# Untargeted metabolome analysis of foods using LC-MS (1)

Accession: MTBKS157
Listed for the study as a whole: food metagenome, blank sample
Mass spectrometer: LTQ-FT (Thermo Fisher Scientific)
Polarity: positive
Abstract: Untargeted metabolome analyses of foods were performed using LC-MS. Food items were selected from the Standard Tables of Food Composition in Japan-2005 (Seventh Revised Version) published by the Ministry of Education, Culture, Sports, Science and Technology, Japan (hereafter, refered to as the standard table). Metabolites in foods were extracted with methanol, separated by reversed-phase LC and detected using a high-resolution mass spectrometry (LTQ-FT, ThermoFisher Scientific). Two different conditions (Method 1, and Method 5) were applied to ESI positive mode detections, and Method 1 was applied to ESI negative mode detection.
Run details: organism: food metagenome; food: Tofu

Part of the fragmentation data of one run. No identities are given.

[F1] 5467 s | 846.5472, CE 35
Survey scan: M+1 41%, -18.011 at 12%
329.3309|47,
391.2672|53,
403.4813|79,
470.3586|59,
483.1620|52,
499.5540|83,
535.3204|71,
541.5538|101,
551.8912|98,
552.5984|49,
593.6877|52,
606.3821|336,
607.1525|105,
620.5786|43,
646.3880|261,
647.7130|235,
671.6224|43,
706.4580|155,
707.5684|210,
728.2581|467,
729.1320|186,
746.6343|999,
747.7056|730,
761.2939|156,
801.0732|56,
810.3932|234,
811.3244|128,
824.4393|46,
828.8278|858,
829.5530|587

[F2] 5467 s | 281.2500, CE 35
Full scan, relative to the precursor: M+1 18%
94.9122|40,
147.0254|77,
161.1199|70,
162.9892|44,
169.0072|161,
182.8586|99,
197.0779|57,
205.1490|109,
221.0710|81,
223.2235|86,
239.2141|439,
245.2941|609,
249.9252|53,
263.2348|999,
265.1013|45

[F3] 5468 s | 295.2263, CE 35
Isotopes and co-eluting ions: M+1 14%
197.0392|65,
221.1897|46,
237.0974|50,
239.1115|134,
255.2063|41,
261.2322|43,
279.1126|999

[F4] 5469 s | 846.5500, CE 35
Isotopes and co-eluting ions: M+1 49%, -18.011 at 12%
450.0773|64,
547.3802|42,
563.1993|67,
606.4675|200,
646.3876|744,
688.4042|173,
706.3829|184,
710.5974|75,
728.3876|259,
746.4653|999,
810.7198|150,
828.0530|349,
828.6756|547

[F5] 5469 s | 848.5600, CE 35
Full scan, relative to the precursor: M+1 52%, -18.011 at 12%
440.9004|41,
462.5592|91,
503.4621|121,
608.4189|88,
621.4029|57,
634.1832|48,
647.5659|130,
683.2642|121,
690.0769|283,
690.7897|412,
712.6265|102,
728.3768|102,
730.4728|379,
746.5359|43,
747.4482|275,
748.6571|41,
776.9052|68,
789.9365|235,
794.4893|49,
812.6276|271,
830.5064|999,
831.2023|616

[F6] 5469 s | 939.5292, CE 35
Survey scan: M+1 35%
373.3987|320,
424.1509|499,
488.1422|413,
505.3074|221,
573.0801|539,
577.6207|176,
702.7316|537,
718.4724|185,
737.7548|222,
801.3885|343,
803.3688|680,
807.7189|185,
839.7048|401,
844.2521|250,
879.5083|186,
881.8852|324,
902.4663|106,
903.4860|801,
921.0049|726,
922.0909|999

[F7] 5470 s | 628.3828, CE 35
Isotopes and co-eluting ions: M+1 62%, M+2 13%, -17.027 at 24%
507.2953|122,
609.6522|97,
611.1851|999

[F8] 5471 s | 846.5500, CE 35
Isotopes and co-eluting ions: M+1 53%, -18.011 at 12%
551.8807|43,
566.3795|109,
606.2559|164,
646.3899|392,
672.0658|57,
688.3130|88,
690.5728|43,
706.5357|230,
710.4730|267,
728.3775|229,
746.4082|999,
802.4068|52,
810.3145|131,
818.9501|44,
828.5745|824

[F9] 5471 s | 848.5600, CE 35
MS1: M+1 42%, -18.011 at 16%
371.3771|42,
606.8952|46,
647.4247|59,
648.4168|63,
690.4184|901,
707.6050|49,
710.8884|55,
712.5450|42,
719.6840|99,
726.8554|51,
727.5650|87,
729.4567|103,
730.5316|489,
747.5040|285,
748.4207|88,
761.3891|57,
776.3823|41,
794.4466|290,
801.9886|44,
812.5673|600,
829.4780|257,
830.5357|999,
831.3941|467

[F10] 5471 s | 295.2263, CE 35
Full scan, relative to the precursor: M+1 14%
278.2057|999

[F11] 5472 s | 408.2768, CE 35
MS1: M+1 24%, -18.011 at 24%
133.0845|128,
142.8835|120,
150.9328|56,
167.1332|46,
169.1437|41,
181.0306|93,
182.7843|63,
190.9812|82,
226.9145|200,
228.2507|115,
243.2525|104,
247.0520|62,
307.9750|58,
337.0403|65,
341.3748|303,
343.2230|221,
355.2323|131,
358.8109|283,
373.3401|106,
377.1615|76,
380.9845|113,
385.2732|50,
390.2469|999,
391.2157|262,
406.1511|62

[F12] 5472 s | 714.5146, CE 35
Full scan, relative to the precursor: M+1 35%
243.3002|82,
258.2676|72,
272.3186|48,
346.1411|55,
348.2222|164,
367.2145|66,
389.3959|46,
420.4099|96,
439.4294|128,
449.3384|81,
460.5077|77,
461.4809|154,
494.4939|90,
511.4224|120,
515.4221|175,
529.4262|169,
552.2086|97,
560.3560|121,
561.6868|160,
573.0162|135,
585.9859|114,
593.6376|88,
609.3627|101,
611.4844|74,
617.3567|216,
629.4776|120,
630.5929|97,
633.6609|74,
655.8864|66,
660.4587|104,
678.6133|171,
694.3015|48,
696.7371|999,
697.7165|100

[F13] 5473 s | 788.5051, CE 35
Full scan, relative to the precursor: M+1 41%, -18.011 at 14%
269.1406|50,
312.2066|41,
570.4222|47,
603.4517|187,
630.2047|466,
647.3047|41,
652.2218|97,
652.8478|60,
670.3769|93,
734.1895|148,
742.5499|98,
751.7797|51,
752.4365|271,
753.8618|49,
756.8778|74,
769.0339|66,
770.3751|999,
771.3248|68

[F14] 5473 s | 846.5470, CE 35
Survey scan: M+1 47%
606.2529|156,
646.4854|377,
688.3292|70,
706.4889|176,
728.4202|280,
746.4954|999,
810.2415|96,
827.8710|143,
828.5541|450

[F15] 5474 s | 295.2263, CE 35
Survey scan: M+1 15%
278.2151|999

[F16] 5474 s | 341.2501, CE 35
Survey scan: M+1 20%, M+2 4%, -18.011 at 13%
301.3461|60,
325.2814|999

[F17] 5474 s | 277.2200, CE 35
107.0735|52,
109.0457|55,
120.9485|159,
133.0631|118,
135.0893|407,
149.0912|360,
153.0964|109,
159.1097|45,
161.0692|323,
163.0777|308,
167.1268|55,
171.1387|49,
175.1323|141,
177.1334|142,
179.1155|109,
181.1503|121,
185.0774|136,
189.1915|93,
193.2430|125,
195.1590|115,
207.1772|234,
209.2070|66,
213.1607|70,
217.2265|194,
221.1486|446,
231.2578|275,
235.2495|427,
241.2269|571,
259.2836|999

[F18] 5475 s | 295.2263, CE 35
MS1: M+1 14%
277.1992|999

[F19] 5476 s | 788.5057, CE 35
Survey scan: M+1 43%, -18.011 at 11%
351.8017|103,
498.5195|40,
603.4392|75,
611.4557|43,
612.4751|65,
621.3998|53,
630.0848|258,
652.4262|163,
734.6555|290,
744.6974|49,
752.4109|335,
765.2636|71,
769.2969|81,
770.1671|999,
771.1855|59

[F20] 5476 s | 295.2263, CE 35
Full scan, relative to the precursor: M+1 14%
278.2329|999

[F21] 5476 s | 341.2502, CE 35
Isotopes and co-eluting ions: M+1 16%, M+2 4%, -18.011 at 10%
305.3433|64,
323.2815|999

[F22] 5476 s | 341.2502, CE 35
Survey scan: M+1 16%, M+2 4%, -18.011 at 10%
249.2188|50,
307.2234|87,
325.3131|999

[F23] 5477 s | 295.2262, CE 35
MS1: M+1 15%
277.2054|999

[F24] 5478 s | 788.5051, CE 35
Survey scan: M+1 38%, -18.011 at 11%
271.1275|65,
593.3798|56,
603.6561|135,
610.4601|44,
612.4106|90,
630.3097|250,
644.0642|48,
652.5551|73,
670.5233|79,
672.4517|61,
691.6785|43,
726.3596|49,
742.7402|43,
750.7714|46,
752.2349|525,
752.8596|92,
770.2772|999,
771.3604|203

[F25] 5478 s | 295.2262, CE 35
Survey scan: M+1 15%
278.2274|999

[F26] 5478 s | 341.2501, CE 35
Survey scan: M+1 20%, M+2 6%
323.3499|999

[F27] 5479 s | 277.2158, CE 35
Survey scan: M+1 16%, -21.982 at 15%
92.9789|90,
94.9458|56,
107.0791|73,
119.0526|58,
121.0254|199,
130.9412|54,
133.0051|72,
135.0373|299,
147.0721|95,
149.1221|435,
159.1940|102,
161.1987|240,
163.0465|280,
165.0918|135,
166.9929|95,
171.1382|149,
173.1526|57,
175.1801|207,
177.1713|177,
179.0748|103,
181.1098|108,
185.1632|122,
189.1001|137,
193.1218|74,
195.1609|251,
199.2535|153,
203.0535|91,
207.1514|279,
213.1825|82,
215.1109|63,
217.1276|253,
221.1776|426,
231.2234|463,
235.2722|420,
241.1802|715,
259.2733|999

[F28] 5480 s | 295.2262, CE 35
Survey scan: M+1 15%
277.1964|999

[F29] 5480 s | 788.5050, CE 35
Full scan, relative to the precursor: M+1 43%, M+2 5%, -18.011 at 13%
309.1431|126,
460.6530|205,
503.1921|95,
507.0599|97,
513.3471|172,
521.2413|102,
563.3041|186,
603.5068|123,
627.4412|68,
631.4067|748,
683.3832|168,
728.5806|93,
735.2855|391,
753.4379|277,
771.3424|999,
772.1701|387

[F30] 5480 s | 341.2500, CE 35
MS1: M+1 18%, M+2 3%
305.3094|45,
323.2249|999

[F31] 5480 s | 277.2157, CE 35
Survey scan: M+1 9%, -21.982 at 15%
92.9982|89,
106.9790|113,
109.0470|66,
120.9969|180,
130.9574|71,
133.0072|86,
134.9791|370,
137.0388|66,
145.0848|58,
147.0201|138,
149.0751|356,
151.0837|76,
153.0105|97,
161.1298|195,
163.0993|396,
167.0796|68,
171.0374|114,
173.1158|80,
175.0678|266,
177.1354|156,
179.1090|130,
181.0961|76,
185.0406|124,
189.2076|64,
193.1733|127,
194.9793|187,
199.1669|115,
203.1702|61,
207.1450|333,
213.2174|93,
217.1725|264,
221.1778|462,
231.1830|202,
235.2234|472,
241.2215|753,
259.1981|999

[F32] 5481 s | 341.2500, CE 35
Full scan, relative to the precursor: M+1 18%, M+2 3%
301.3394|74,
307.2729|42,
325.2787|999

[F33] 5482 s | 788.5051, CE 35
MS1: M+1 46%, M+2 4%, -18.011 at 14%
313.1451|95,
352.9612|82,
355.1873|96,
467.5275|49,
475.0910|62,
493.9197|77,
527.1273|43,
538.8663|44,
612.2164|130,
613.5284|74,
616.4893|112,
629.6995|106,
630.6194|61,
631.4562|45,
647.5828|80,
652.7878|157,
735.5947|225,
745.6353|171,
752.4408|151,
753.5010|243,
760.2087|42,
770.7641|999,
771.4467|659,
772.3153|67,
784.2225|58

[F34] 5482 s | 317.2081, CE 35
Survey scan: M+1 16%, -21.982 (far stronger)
207.2206|304,
242.8513|531,
256.0189|146,
299.0825|999

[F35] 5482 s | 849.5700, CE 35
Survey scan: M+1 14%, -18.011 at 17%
372.1616|41,
403.4756|72,
448.2021|47,
497.1262|40,
503.5897|81,
519.2981|177,
537.4155|78,
555.1044|72,
612.5123|47,
639.3124|132,
648.3870|77,
661.4073|53,
672.5685|74,
690.6824|381,
691.6271|293,
712.3835|93,
713.6783|43,
719.3019|76,
725.5898|41,
727.3079|105,
730.5781|354,
731.3918|261,
748.6386|195,
761.4838|54,
777.4208|48,
789.4526|60,
794.4690|97,
795.3936|161,
812.4857|196,
813.6902|532,
830.4837|372,
831.4511|999,
832.2614|610

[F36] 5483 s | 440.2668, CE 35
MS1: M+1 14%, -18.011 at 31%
163.1849|84,
164.0108|162,
165.0885|79,
178.9630|111,
183.0493|66,
197.0768|200,
198.9878|92,
204.8697|63,
227.1147|180,
241.1874|208,
245.1901|64,
271.1999|93,
295.0417|59,
296.2053|137,
326.9678|144,
334.1619|100,
346.2851|77,
348.3830|73,
351.2267|119,
359.8943|116,
373.4518|59,
380.1631|74,
382.4717|64,
386.1815|230,
386.9848|310,
391.0790|470,
393.9132|284,
396.1938|54,
399.3688|87,
404.4902|247,
405.1722|304,
408.6852|135,
420.1520|109,
421.3743|356,
422.2964|999,
425.3483|94

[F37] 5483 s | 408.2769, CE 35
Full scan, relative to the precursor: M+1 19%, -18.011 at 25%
135.1176|86,
143.0561|52,
156.9718|71,
164.9968|64,
177.1541|52,
183.1522|110,
185.0331|60,
187.0252|44,
251.1920|41,
265.1807|236,
267.0615|166,
281.2465|66,
286.7985|50,
303.3623|54,
309.9573|66,
322.1437|54,
323.2842|116,
341.1434|110,
343.3726|101,
349.2980|47,
351.3877|122,
355.2961|216,
357.0922|48,
358.8805|178,
367.3341|117,
372.1031|208,
372.9890|267,
373.8209|117,
386.9118|155,
387.8761|127,
390.3606|999,
391.0621|600

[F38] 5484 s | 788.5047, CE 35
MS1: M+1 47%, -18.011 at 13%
490.8770|65,
495.1441|72,
499.2264|59,
500.5182|84,
569.6794|41,
604.7274|43,
613.3726|63,
620.2471|41,
629.9394|86,
634.7003|63,
646.8286|42,
653.3690|69,
655.3373|53,
692.7025|64,
735.1750|80,
753.3698|302,
755.4797|107,
770.5069|91,
771.3190|999

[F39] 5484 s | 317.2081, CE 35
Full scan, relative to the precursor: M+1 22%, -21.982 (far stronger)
116.9191|258,
136.8211|416,
218.2002|290,
223.8179|101,
255.8995|263,
268.1383|263,
289.0277|320,
299.1829|999,
299.8961|414,
303.1550|471

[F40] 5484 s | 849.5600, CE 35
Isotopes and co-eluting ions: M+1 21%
357.2205|43,
373.3199|59,
647.5427|64,
649.4489|45,
672.4208|67,
676.5148|50,
690.5652|322,
691.5283|274,
692.3259|47,
708.7824|61,
712.2824|43,
719.6579|80,
728.4290|48,
730.6182|309,
731.5291|139,
748.5786|96,
794.7449|140,
795.5497|56,
803.5021|91,
812.3780|310,
813.5788|398,
830.4837|770,
831.7212|999,
832.5439|63
